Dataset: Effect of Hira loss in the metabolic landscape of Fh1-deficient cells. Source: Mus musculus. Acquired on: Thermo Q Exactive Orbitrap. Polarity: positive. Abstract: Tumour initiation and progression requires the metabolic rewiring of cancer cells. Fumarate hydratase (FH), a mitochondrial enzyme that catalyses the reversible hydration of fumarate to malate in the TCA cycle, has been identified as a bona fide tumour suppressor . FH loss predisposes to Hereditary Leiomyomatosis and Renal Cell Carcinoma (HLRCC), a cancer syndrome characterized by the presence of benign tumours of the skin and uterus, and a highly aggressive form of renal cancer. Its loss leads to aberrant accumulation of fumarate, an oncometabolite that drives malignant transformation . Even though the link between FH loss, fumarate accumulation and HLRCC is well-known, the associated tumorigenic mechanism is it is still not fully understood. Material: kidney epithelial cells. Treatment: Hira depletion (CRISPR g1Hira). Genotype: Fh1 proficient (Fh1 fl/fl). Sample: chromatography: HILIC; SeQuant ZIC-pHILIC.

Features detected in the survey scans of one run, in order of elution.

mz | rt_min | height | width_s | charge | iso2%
344.227 | 6.22 | 3.1e5 | 13 | - | -
339.621 | 6.24 | 3.0e5 | 12 | - | -
117.068 | 6.26 | 2.2e6 | 13 | - | -
117.076 | 6.26 | 8.9e5 | 6 | - | -
125.107 | 6.26 | 3.9e5 | 41 | - | -
438.178 | 6.26 | 3.6e5 | 7 | - | -
330.155 | 6.26 | 2.9e5 | 6 | - | -
130.159 | 6.26 | 2.5e5 | 8 | - | -
686.200 | 6.26 | 2.5e5 | 42 | - | -
88.076 | 6.28 | 1.4e6 | 28 | - | -
156.138 | 6.28 | 2.9e5 | 27 | - | -
206.140 | 6.28 | 2.5e5 | 18 | - | -
113.071 | 6.30 | 6.9e5 | 72 | - | -
537.165 | 6.30 | 4.9e5 | 53 | - | -
109.076 | 6.30 | 3.7e5 | 5 | - | -
113.090 | 6.31 | 5.6e5 | 29 | - | -
230.140 | 6.31 | 4.1e5 | 37 | - | -
168.113 | 6.31 | 3.0e5 | 29 | - | -
758.220 | 6.33 | 3.1e5 | 15 | - | -
538.162 | 6.33 | 3.0e5 | 45 | - | -
114.091 | 6.35 | 1.2e6 | 82 | - | -
98.984 | 6.35 | 4.3e5 | 11 | - | -
332.005 | 6.35 | 4.1e5 | 68 | - | -
286.201 | 6.35 | 4.0e5 | 46 | - | -
190.097 | 6.35 | 3.3e5 | 42 | - | -
169.097 | 6.35 | 2.5e5 | 30 | - | -
218.113 | 6.35 | 2.5e5 | 18 | - | -
88.076 | 6.37 | 1.8e6 | 9 | - | -
74.097 | 6.37 | 1.5e6 | 68 | - | -
125.090 | 6.37 | 5.0e5 | 124 | - | -
332.185 | 6.37 | 4.0e5 | 50 | - | -
305.251 | 6.37 | 4.0e5 | 34 | - | -
249.185 | 6.37 | 3.2e5 | 27 | - | -
235.154 | 6.37 | 2.9e5 | 33 | - | -
79.021 | 6.39 | 2.6e6 | 16 | - | -
231.124 | 6.39 | 5.3e5 | 63 | - | -
99.055 | 6.39 | 3.2e5 | 28 | - | -
96.064 | 6.39 | 3.0e5 | 30 | - | -
126.102 | 6.39 | 2.5e5 | 31 | - | -
185.128 | 6.41 | 2.9e5 | 18 | - | -
200.173 | 6.41 | 2.4e5 | 18 | - | -
157.170 | 6.43 | 5.6e5 | 57 | - | -
98.983 | 6.43 | 4.5e5 | 21 | - | -
141.113 | 6.45 | 4.0e5 | 44 | - | -
232.117 | 6.45 | 3.6e5 | 42 | - | -
100.076 | 6.45 | 3.2e5 | 38 | - | -
163.053 | 6.45 | 2.9e5 | 23 | - | -
279.159 | 6.47 | 5.3e5 | 70 | - | -
150.058 | 6.47 | 4.8e5 | 37 | - | -
271.165 | 6.47 | 2.7e5 | 23 | - | -
151.123 | 6.49 | 4.3e5 | 28 | - | -
246.133 | 6.49 | 3.2e5 | 29 | - | -
134.081 | 6.51 | 2.6e6 | 21 | 1 | -
88.076 | 6.51 | 2.0e6 | 10 | - | -
252.997 | 6.51 | 6.9e5 | 84 | - | -
144.085 | 6.51 | 4.2e5 | 62 | - | -
127.087 | 6.51 | 2.8e5 | 16 | - | -
74.060 | 6.53 | 4.8e5 | 39 | - | -
229.154 | 6.53 | 3.3e5 | 25 | - | -
146.027 | 6.53 | 3.2e5 | 26 | - | -
98.984 | 6.53 | 3.1e5 | 9 | - | -
372.065 | 6.53 | 2.6e5 | 21 | - | -
414.259 | 6.55 | 5.2e5 | 15 | 1 | -
261.159 | 6.55 | 2.8e5 | 26 | - | -
221.138 | 6.55 | 2.7e5 | 21 | - | -
102.128 | 6.57 | 1.4e6 | 21 | 1 | -
428.275 | 6.57 | 4.2e5 | 23 | - | -
105.074 | 6.57 | 3.3e5 | 28 | - | -
486.280 | 6.57 | 3.1e5 | 24 | - | -
136.062 | 6.57 | 2.4e5 | 23 | - | -
123.055 | 6.59 | 1.8e6 | 39 | 1 | -
140.011 | 6.59 | 3.7e5 | 37 | - | -
198.124 | 6.59 | 2.8e5 | 35 | - | -
186.222 | 6.61 | 5.2e5 | 40 | - | -
139.050 | 6.61 | 4.9e5 | 41 | - | -
239.149 | 6.61 | 2.6e5 | 38 | - | -
79.021 | 6.63 | 2.1e6 | 17 | - | -
244.128 | 6.63 | 6.5e5 | 43 | - | -
405.199 | 6.63 | 4.9e5 | 22 | - | -
289.139 | 6.63 | 2.7e5 | 56 | - | -
258.153 | 6.63 | 2.7e5 | 35 | - | -
128.070 | 6.65 | 1.8e6 | 9 | - | -
270.148 | 6.65 | 7.6e5 | 14 | - | -
88.112 | 6.65 | 3.5e5 | 33 | - | -
381.179 | 6.66 | 4.8e5 | 35 | - | -
344.034 | 6.66 | 3.7e5 | 35 | - | -
90.091 | 6.68 | 1.9e6 | 15 | - | -
177.054 | 6.68 | 2.9e5 | 30 | - | -
191.128 | 6.68 | 2.4e5 | 57 | - | -
189.123 | 6.70 | 4.6e5 | 29 | - | -
578.273 | 6.70 | 3.2e5 | 20 | - | -
385.196 | 6.72 | 2.4e5 | 6 | - | -
128.070 | 6.74 | 2.8e6 | 16 | 1 | -
315.158 | 6.74 | 1.8e6 | 28 | - | -
382.200 | 6.74 | 1.2e6 | 32 | - | -
323.174 | 6.74 | 8.5e5 | 28 | 1 | -
219.174 | 6.74 | 4.4e5 | 62 | - | -
212.128 | 6.74 | 2.5e5 | 13 | - | -
405.172 | 6.74 | 2.4e5 | 19 | - | -
146.165 | 6.76 | 8.4e5 | 38 | - | -
349.117 | 6.76 | 7.3e5 | 32 | - | -
656.251 | 6.76 | 7.3e5 | 16 | - | -
339.158 | 6.76 | 6.5e5 | 16 | - | -
288.143 | 6.76 | 4.6e5 | 43 | - | -
336.147 | 6.76 | 3.7e5 | 16 | - | -
213.112 | 6.76 | 2.8e5 | 17 | - | -
205.037 | 6.76 | 2.6e5 | 39 | - | -
257.149 | 6.78 | 1.8e6 | 72 | - | -
564.290 | 6.78 | 6.9e5 | 28 | - | -
198.089 | 6.80 | 7.3e5 | 49 | - | -
212.111 | 6.80 | 5.6e5 | 16 | - | -
174.033 | 6.80 | 4.2e5 | 43 | - | -
370.233 | 6.80 | 3.5e5 | 44 | - | -
394.171 | 6.82 | 9.7e5 | 23 | - | -
212.072 | 6.82 | 3.9e5 | 17 | - | -
391.101 | 6.82 | 3.2e5 | 7 | - | -
171.089 | 6.82 | 2.4e5 | 7 | - | -
88.076 | 6.84 | 1.5e6 | 5 | - | -
235.080 | 6.84 | 1.1e6 | 30 | - | -
550.192 | 6.84 | 5.1e5 | 12 | - | -
212.068 | 6.84 | 4.6e5 | 14 | - | -
550.708 | 6.84 | 4.3e5 | 6 | - | -
346.031 | 6.84 | 3.7e5 | 14 | - | -
91.054 | 6.84 | 3.0e5 | 10 | - | -
388.196 | 6.84 | 2.8e5 | 9 | - | -
461.138 | 6.84 | 2.7e5 | 9 | - | -
565.293 | 6.84 | 2.7e5 | 9 | - | -
386.145 | 6.86 | 7.9e5 | 14 | - | -
380.173 | 6.86 | 5.9e5 | 31 | - | -
212.114 | 6.86 | 5.7e5 | 15 | - | -
400.144 | 6.86 | 4.4e5 | 23 | - | -
212.078 | 6.88 | 1.0e6 | 16 | - | -
298.096 | 6.88 | 6.5e5 | 35 | - | -
229.118 | 6.88 | 6.4e5 | 50 | - | -
422.183 | 6.88 | 6.4e5 | 37 | - | -
244.118 | 6.88 | 4.2e5 | 52 | - | -
505.221 | 6.88 | 4.1e5 | 31 | - | -
235.154 | 6.88 | 2.9e5 | 9 | - | -
422.125 | 6.88 | 2.5e5 | 8 | - | -
182.092 | 6.90 | 6.7e5 | 27 | - | -
204.087 | 6.90 | 5.2e5 | 23 | - | -
148.042 | 6.90 | 4.7e5 | 10 | - | -
138.066 | 6.90 | 3.5e5 | 7 | - | -
252.048 | 6.90 | 2.9e5 | 18 | - | -
340.122 | 6.90 | 2.4e5 | 6 | - | -
88.076 | 6.91 | 2.6e6 | 7 | - | -
213.094 | 6.91 | 2.4e6 | 39 | - | -
180.086 | 6.91 | 1.9e6 | 20 | - | -
171.096 | 6.91 | 1.7e6 | 45 | - | -
81.045 | 6.91 | 1.3e6 | 43 | - | -
82.052 | 6.91 | 1.1e6 | 17 | - | -
207.639 | 6.91 | 9.4e5 | 5 | - | -
190.107 | 6.91 | 9.1e5 | 65 | - | -
313.175 | 6.91 | 8.4e5 | 67 | - | -
97.040 | 6.91 | 7.3e5 | 5 | - | -
195.088 | 6.91 | 6.9e5 | 52 | - | -
86.060 | 6.91 | 6.6e5 | 46 | - | -
276.195 | 6.91 | 6.5e5 | 57 | - | -
98.984 | 6.91 | 6.3e5 | 14 | - | -
91.054 | 6.91 | 5.9e5 | 25 | - | -
195.122 | 6.91 | 5.8e5 | 49 | - | -
111.055 | 6.91 | 5.7e5 | 57 | - | -
150.058 | 6.91 | 5.6e5 | 9 | - | -
203.102 | 6.91 | 5.4e5 | 44 | - | -
130.086 | 6.91 | 5.1e5 | 8 | - | -
196.080 | 6.91 | 5.0e5 | 39 | - | -
396.168 | 6.91 | 4.9e5 | 39 | - | -
100.112 | 6.91 | 4.9e5 | 10 | - | -
248.124 | 6.91 | 4.7e5 | 25 | - | -
85.028 | 6.91 | 4.6e5 | 14 | - | -
438.178 | 6.91 | 4.5e5 | 10 | - | -
140.011 | 6.91 | 4.4e5 | 5 | - | -
102.091 | 6.91 | 4.3e5 | 10 | - | -
127.039 | 6.91 | 4.3e5 | 15 | - | -
506.204 | 6.91 | 4.2e5 | 9 | - | -
136.087 | 6.91 | 4.2e5 | 18 | - | -
193.133 | 6.91 | 3.9e5 | 43 | - | -
280.121 | 6.91 | 3.6e5 | 24 | - | -
89.071 | 6.91 | 3.4e5 | 8 | - | -
182.067 | 6.91 | 3.3e5 | 24 | - | -
155.081 | 6.91 | 3.2e5 | 6 | - | -
109.076 | 6.91 | 3.2e5 | 7 | - | -
199.180 | 6.91 | 3.1e5 | 9 | - | -
135.101 | 6.91 | 2.9e5 | 8 | - | -
126.102 | 6.91 | 2.8e5 | 13 | - | -
128.082 | 6.91 | 2.8e5 | 6 | - | -
180.159 | 6.91 | 2.5e5 | 20 | - | -
156.077 | 6.91 | 2.5e5 | 14 | - | -
181.097 | 6.91 | 2.4e5 | 12 | - | -
250.050 | 6.93 | 2.8e6 | 28 | - | -
182.072 | 6.93 | 1.4e6 | 13 | - | -
203.052 | 6.93 | 7.8e5 | 12 | - | -
401.247 | 6.93 | 7.1e5 | 60 | - | -
275.103 | 6.93 | 5.7e5 | 28 | - | -
72.081 | 6.93 | 4.2e5 | 8 | - | -
421.199 | 6.93 | 3.3e5 | 10 | - | -
107.048 | 6.93 | 3.0e5 | 6 | - | -
148.042 | 6.95 | 3.8e5 | 5 | - | -
420.212 | 6.95 | 3.5e5 | 6 | - | -
137.060 | 6.95 | 3.2e5 | 31 | - | -
